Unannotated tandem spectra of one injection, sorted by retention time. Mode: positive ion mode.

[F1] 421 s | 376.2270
133.0851/81.4
155.0378/16.1
185.1304/76.3
189.0446/61.0
190.2453/16.1
204.0841/93.2
219.0520/56.8
231.0473/79.7
233.0874/67.0
247.7486/16.1
255.2332/65.3
257.1115/16.9
264.0775/48.3
279.1782/15.3
283.2691/100.0
319.1111/70.3
323.1981/49.2
333.1179/75.5
339.2934/56.8
363.1457/50.9

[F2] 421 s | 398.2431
167.0584/23.3
167.1687/4.4
182.0690/28.9
189.0761/21.2
193.0362/26.1
204.0803/21.4
219.0534/16.0
233.0664/18.6
257.0686/4.7
278.1316/10.9
281.1280/32.8
283.2626/15.0
284.2667/21.7
301.1909/19.4
311.2868/12.1
317.1983/17.1
354.1512/4.1
376.7336/34.6
396.3448/16.3
398.2406/100.0

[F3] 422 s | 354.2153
99.0758/70.8
111.0820/85.8
113.0961/63.2
133.0976/61.3
160.0551/79.3
231.0612/83.0
251.1386/67.9
263.2396/86.8
264.1622/100.0
264.2397/53.8
283.2593/42.5
289.0909/72.6
301.1835/71.7
335.2421/37.7
336.3934/69.8
350.3118/39.6

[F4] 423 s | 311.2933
134.0639/11.0
210.1911/60.4
213.1781/42.7
219.1925/25.6
227.0333/11.0
249.0064/39.0
302.1104/41.5
311.2901/100.0

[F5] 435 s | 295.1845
121.0337/3.7
163.0235/5.5
176.0698/60.7
177.0779/6.9
187.0249/3.4
189.0387/5.1
219.0699/3.5
223.0408/2.5
225.0797/3.4
233.0668/3.1
237.0642/9.3
245.0794/3.5
249.1602/2.2
251.0599/2.4
263.0788/9.6
271.0739/3.1
281.0856/5.3
283.2626/9.9
284.2709/4.4
295.1855/100.0

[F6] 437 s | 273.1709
132.0424/8.1
141.0471/6.9
154.0554/100.0
163.0287/3.3
205.0416/3.2
207.0554/3.1
219.0539/7.7
237.0661/8.9
249.0675/3.6
251.1541/5.9
260.1505/3.7
263.0777/19.1
264.0832/6.7
273.1687/37.3

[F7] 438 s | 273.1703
141.0506/3.5
145.0521/5.3
154.0548/100.0
155.0542/8.1
156.0548/6.3
181.0411/3.0
189.0406/6.9
192.1515/3.8
193.0375/4.3
207.0538/6.1
219.0604/5.4
251.1679/7.1
263.0789/26.5
264.0809/9.4
273.1713/43.5

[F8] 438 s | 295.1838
109.0969/2.1
117.0386/2.4
132.0459/2.7
145.0294/2.5
145.0499/3.2
154.0568/1.8
163.0280/2.4
167.0622/3.7
176.0702/52.4
181.0467/2.9
193.0458/1.7
211.0541/2.2
219.0532/2.1
219.0731/1.8
225.0567/2.6
237.0674/7.6
263.0789/10.1
279.2228/2.0
283.2629/8.4
283.3444/2.0
284.2701/2.1
295.1843/100.0

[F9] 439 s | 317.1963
95.0811/1.4
111.1131/4.6
121.0497/8.0
127.8798/0.9
145.0146/4.9
167.0676/4.5
181.0412/3.0
182.8211/1.0
189.0425/6.8
189.0751/6.2
190.0804/9.7
198.0815/31.3
200.0823/6.1
200.8214/1.8
201.0427/4.0
219.0591/8.2
220.0524/4.9
235.0650/5.0
251.0791/6.6
263.0787/4.6
281.2007/3.8
283.2688/21.6
284.2679/4.3
284.8078/1.0
295.1886/4.7
307.1057/11.1
315.1754/4.0
317.1989/100.0

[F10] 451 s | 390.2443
95.0850/9.1
189.0301/8.6
207.0615/8.2
208.0551/7.5
209.0468/8.9
226.0967/18.9
239.0634/4.4
257.1106/9.6
263.1779/3.8
269.2375/5.1
293.0879/10.2
308.9100/7.8
311.2926/35.5
312.2916/7.2
321.1214/5.6
327.2403/6.9
333.1124/7.1
337.7312/9.8
345.2109/5.9
355.3022/7.3
361.1984/10.0
374.1683/6.8
374.2759/2.3
387.0043/7.0
390.2457/100.0

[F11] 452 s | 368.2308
123.1235/10.6
167.0565/17.4
182.0677/18.2
187.8528/3.6
193.0374/18.5
235.0984/22.9
240.1129/20.0
263.0825/21.0
301.2162/13.0
307.1059/30.4
311.2950/36.5
315.1442/16.6
315.1990/19.3
368.2310/100.0

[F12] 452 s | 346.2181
83.0539/11.3
91.0563/16.4
91.0883/1.5
145.0514/14.3
171.0226/10.8
182.0644/26.0
183.0652/12.7
219.0604/12.4
249.0705/11.6
253.2440/8.9
263.0710/9.7
269.2517/19.5
269.2940/2.2
277.0937/14.6
293.0964/7.1
294.0781/6.4
302.1855/3.3
307.1212/15.3
311.3001/6.8
323.6796/11.3
327.2138/8.1
327.2899/5.6
335.2022/9.7
337.1041/9.6
344.1770/12.8
346.2216/100.0

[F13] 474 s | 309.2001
154.0552/20.3
175.0276/8.2
176.0699/100.0
181.1134/4.5
186.1556/21.7
191.0226/19.7
193.1925/20.1
201.0440/14.8
208.0513/6.4
215.0579/16.2
242.8484/16.4
263.0728/20.7
264.0832/12.7
293.0830/3.3
307.1042/57.4
309.2012/76.0

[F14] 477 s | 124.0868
119.9586/3.0
124.0869/100.0

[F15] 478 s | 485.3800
135.0927/0.7
271.1399/0.5
311.2937/0.6
311.9141/0.7
329.7264/0.6
355.2638/1.0
440.7374/0.6
445.3212/0.8
459.0725/0.5
464.8551/0.6
465.4020/0.6
483.3647/10.7
483.4214/1.3
485.3801/100.0

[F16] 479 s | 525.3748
184.9906/1.2
205.0826/2.1
234.9598/1.8
261.1304/1.3
269.0652/1.1
306.1806/1.8
310.2884/1.2
311.2751/2.7
312.2700/1.2
322.8663/1.2
334.2765/1.2
339.3183/1.2
343.1723/1.8
351.2963/1.6
357.3251/1.5
365.3352/1.4
425.2968/1.4
433.2484/0.9
439.2392/1.3
440.3579/0.9
462.8101/1.2
470.8039/1.7
474.3197/1.9
485.3675/1.5
492.3157/2.0
495.3670/1.2
505.3804/1.4
507.4496/2.4
508.4289/0.8
523.3845/2.2
525.3767/100.0

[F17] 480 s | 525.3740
153.1623/11.1
158.9656/16.9
207.0500/8.3
211.2082/9.9
230.9021/8.1
243.0863/8.5
252.0379/8.0
260.1579/4.9
264.9127/9.9
289.1272/12.9
311.2925/47.6
329.3091/6.2
330.1162/9.4
337.3136/6.4
387.2778/8.8
388.1384/12.2
388.3926/18.7
436.2140/9.8
477.0968/16.9
491.7733/8.8
505.4065/9.9
509.1292/3.9
522.4896/15.0
523.3279/19.1
523.4803/6.7
523.8253/19.1
525.3774/100.0

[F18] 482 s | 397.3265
139.0735/6.6
157.9845/6.5
189.2048/3.5
248.9797/4.2
326.9485/7.7
392.2485/7.7
395.3101/3.5
395.3334/4.6
397.3285/100.0

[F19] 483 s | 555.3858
119.9555/5.9
120.9572/4.3
194.9890/3.7
195.1183/4.6
283.1727/3.7
283.2490/5.1
311.2913/4.0
340.9344/1.2
342.7675/2.3
365.3318/3.2
369.7838/4.3
384.2016/1.7
424.1502/2.5
503.3777/2.6
528.9864/3.4
529.9878/5.9
536.5153/5.5
538.9221/4.9
549.4252/1.4
552.1629/3.5
552.3094/4.3
552.4490/4.8
553.3189/2.6
553.3638/22.8
553.4181/4.3
555.3870/100.0

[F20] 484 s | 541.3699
89.0597/7.7
95.0929/7.8
134.0858/7.8
149.1306/6.7
158.1220/13.7
162.9035/6.7
163.1158/8.5
165.1140/11.3
187.0347/7.0
189.1695/8.3
194.1579/8.3
206.1877/7.1
208.1728/8.1
215.0390/7.0
230.1144/7.6
240.1551/14.8
254.1738/8.9
254.2178/8.5
261.2589/7.9
266.1743/11.6
268.2638/6.0
282.8818/7.8
283.1526/8.0
284.2390/6.7
300.3075/6.3
308.2162/12.6
322.2347/12.5
324.2578/6.4
387.0973/6.0
391.3126/7.4
402.8156/8.8
444.3488/11.2
472.3745/8.0
507.4841/9.4
539.4092/13.0
541.3727/100.0

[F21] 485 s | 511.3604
85.1068/1.1
127.1103/0.6
142.9367/0.8
177.1339/0.8
190.0595/1.0
201.1440/1.0
210.1458/0.8
280.2588/0.6
301.0174/1.0
306.2613/0.7
306.8591/0.8
330.8369/0.7
349.3188/0.6
357.2276/0.7
364.2815/0.6
368.3481/0.7
369.8775/0.5
371.3085/0.9
385.7321/0.8
388.1570/1.0
459.4326/0.6
469.2126/0.6
479.5529/0.5
494.4423/1.0
503.3815/1.1
507.9831/0.5
508.4146/1.1
509.3410/4.1
509.4022/0.8
509.4576/0.7
509.5391/0.6
509.7375/1.1
511.3606/100.0

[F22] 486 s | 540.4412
109.0989/11.2
121.0969/10.1
138.1337/10.1
163.1210/8.3
177.1028/15.2
243.1568/12.1
254.1762/24.6
266.1685/8.0
269.1932/13.3
280.2014/11.6
283.2764/10.2
286.2364/11.6
287.1459/12.5
309.2359/9.1
309.2788/7.9
311.2961/11.2
329.3093/13.1
342.3274/11.3
374.2698/14.1
391.2901/9.1
391.9313/8.3
407.2918/7.9
407.3793/7.8
430.3360/16.3
447.7528/8.8
478.2473/12.7
499.3396/9.4
521.3756/11.3
521.4340/8.3
524.4614/8.4
536.9894/17.8
537.3780/7.9
538.2873/17.1
538.3706/10.5
538.8293/15.6
540.4428/100.0

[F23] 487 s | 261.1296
177.1381/6.6
191.1712/11.1
259.1131/7.9
261.1292/100.0

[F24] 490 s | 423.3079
130.9986/1.4
141.0498/2.2
158.9918/3.7
170.1499/2.1
173.0145/2.5
175.0084/1.9
185.0098/2.3
189.0051/3.2
202.9520/3.9
257.0981/1.6
299.1494/2.8
339.1773/1.4
342.9867/1.9
343.2696/2.3
359.2058/1.2
367.8440/1.1
377.2161/3.7
378.2245/2.8
395.2235/9.8
396.2299/4.1
397.2325/1.1
400.2421/1.8
419.2194/2.6
421.2868/3.0
421.3232/2.5
423.3067/100.0

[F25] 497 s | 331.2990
121.0653/97.2
131.0678/21.5
139.0800/74.8
147.0939/62.6
148.0690/21.5
161.0900/58.9
162.9078/16.8
163.9113/84.1
267.2431/15.0
311.8928/92.5
313.2332/53.3
313.2907/100.0
329.1903/49.5

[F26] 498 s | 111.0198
97.0088/98.2
109.0194/100.0

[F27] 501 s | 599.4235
133.0859/8.2
165.1601/9.8
176.1129/6.8
183.0472/8.2
249.0513/7.4
264.1689/8.9
265.1381/6.4
266.2477/17.7
309.2761/3.7
327.2095/5.9
331.1752/6.4
333.1885/5.6
344.2715/6.9
353.2067/7.4
381.7268/7.5
398.7322/4.9
413.2667/7.2
453.3606/7.7
454.3501/9.1
459.3133/5.9
481.2578/9.7
495.3261/6.4
522.3594/6.9
523.2693/7.0
537.6844/3.2
553.3907/3.5
569.3313/5.5
582.5069/11.4
585.7875/8.8
596.4359/9.9
596.5409/7.7
597.4346/15.0
597.5139/8.4
599.4221/100.0

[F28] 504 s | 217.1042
216.1588/13.9
217.1019/100.0
217.1982/14.8

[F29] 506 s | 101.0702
101.0720/100.0

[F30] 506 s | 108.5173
100.5091/88.3
108.5197/100.0

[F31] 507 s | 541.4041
133.0810/18.9
177.1705/12.2
194.1275/13.3
227.1245/10.3
255.0292/11.6
281.2438/8.6
282.2793/10.0
323.8366/6.8
347.1434/9.4
372.0365/2.7
373.1636/10.4
375.2229/18.7
383.0435/7.9
386.8060/8.9
394.3062/11.0
401.2667/8.9
411.3094/6.8
437.2365/12.2
438.8208/6.2
480.9865/7.3
500.2748/7.4
504.3341/7.7
504.4189/10.9
505.3200/11.0
509.9870/7.6
520.6873/13.0
538.2919/10.6
539.3850/3.6
541.4042/100.0

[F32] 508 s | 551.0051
117.0547/19.4
135.0463/22.6
177.1074/15.6
227.9330/22.4
247.9310/15.6
265.2491/14.6
279.1668/11.7
286.9070/18.2
290.9328/9.3
292.1905/13.7
297.2567/18.4
298.3502/11.1
299.9720/17.2
309.2816/12.1
311.2820/10.3
313.2655/12.7
319.9277/16.4
321.9346/11.3
328.9670/12.7
338.3159/16.6
358.7728/8.1
384.7350/9.5
387.7759/16.4
425.3692/10.9
434.7071/14.6
466.6630/18.8
481.9718/16.8
484.7010/14.6
489.2992/7.3
506.9942/7.3
528.4948/15.1
529.8694/13.9
536.9944/100.0
540.0073/16.4
548.5538/9.7
549.3915/17.0

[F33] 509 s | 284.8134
85.0669/43.5
109.1021/25.2
217.8852/30.9
235.8938/27.1
238.8762/28.6
248.2603/24.8
251.9003/36.7
253.1479/35.1
261.8934/100.0
269.9261/18.3
279.9074/64.1
280.9109/20.2
283.1124/24.8
283.2896/25.6

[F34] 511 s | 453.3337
248.1423/4.6
249.1339/4.6
282.8320/7.2
297.1830/5.9
301.1305/5.0
307.2570/1.3
344.9200/2.0
352.7561/3.5
369.9648/7.1
386.7285/4.7
405.9514/2.9
435.3349/5.6
451.3313/21.7
453.3328/100.0

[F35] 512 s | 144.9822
121.9655/100.0
131.9613/29.7
144.9791/59.7

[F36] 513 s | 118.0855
108.5223/15.6
118.0862/100.0

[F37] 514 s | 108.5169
108.0539/100.0
108.0769/85.5

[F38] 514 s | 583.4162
82.9460/11.2
89.0605/23.3
121.1056/13.3
133.0831/27.6
157.0821/18.3
167.0932/12.1
179.1734/16.7
286.2328/12.1
287.2747/8.8
309.2043/15.0
309.2806/30.0
310.2808/16.2
311.2974/14.5
346.7861/11.9
377.3088/9.3
382.3037/14.5
390.1950/20.7
425.3355/12.1
455.2219/16.2
470.7315/6.4
521.4365/8.6
537.8955/7.9
552.3091/14.1
563.9821/14.3
567.4431/14.3
568.5081/10.5
580.4529/97.9
581.4089/31.0
581.4582/100.0
581.5201/10.2
583.4137/64.5

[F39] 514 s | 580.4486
105.0698/10.9
117.0927/11.9
162.9032/2.1
211.0501/8.1
232.1303/7.3
263.2028/5.3
278.2779/8.8
280.2684/13.9
309.2755/13.3
311.2911/16.6
333.9406/6.4
346.7847/6.7
354.8099/8.2
360.2986/8.8
394.0352/2.2
411.2234/2.3
442.4341/7.8
452.6696/3.5
460.5546/2.8
491.4440/6.7
539.3225/7.9
539.4375/2.3
542.4383/6.2
544.6802/7.3
552.3518/2.2
569.3199/8.3
577.5154/8.3
580.4498/100.0

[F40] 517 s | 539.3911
135.1172/26.1
137.1340/23.3
231.2078/20.3
242.1449/19.3
262.2500/11.2
270.2033/17.7
281.2901/24.2
282.2778/13.5
282.2978/9.1
284.8066/14.7
311.2920/12.6
324.1978/16.1
390.2368/14.9
400.2976/15.6
403.2396/12.6
406.0365/20.0
423.3409/14.0
455.2616/17.2
485.2337/11.7
504.4864/14.5
507.2875/8.6
510.7090/13.5
522.4392/14.9
522.4904/20.5
523.4886/19.6
524.4925/9.6
528.0082/8.6
528.7542/7.5
529.9822/13.5
536.4261/70.2
536.4727/7.9
537.3607/15.1
537.4282/33.3
537.5290/22.1
537.5715/16.6
539.3868/100.0

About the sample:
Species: Homo sapiens
Acquired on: maXis
Preparation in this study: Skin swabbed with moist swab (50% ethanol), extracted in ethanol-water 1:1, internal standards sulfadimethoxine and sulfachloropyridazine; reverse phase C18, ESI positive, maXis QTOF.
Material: facial skin swab
Clinical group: healthy
Method: C18 reverse phase, ESI positive, maXis
Extract: ethanol-water 1:1
Title: Shiseido skin samples
Tags: skin, beauty products
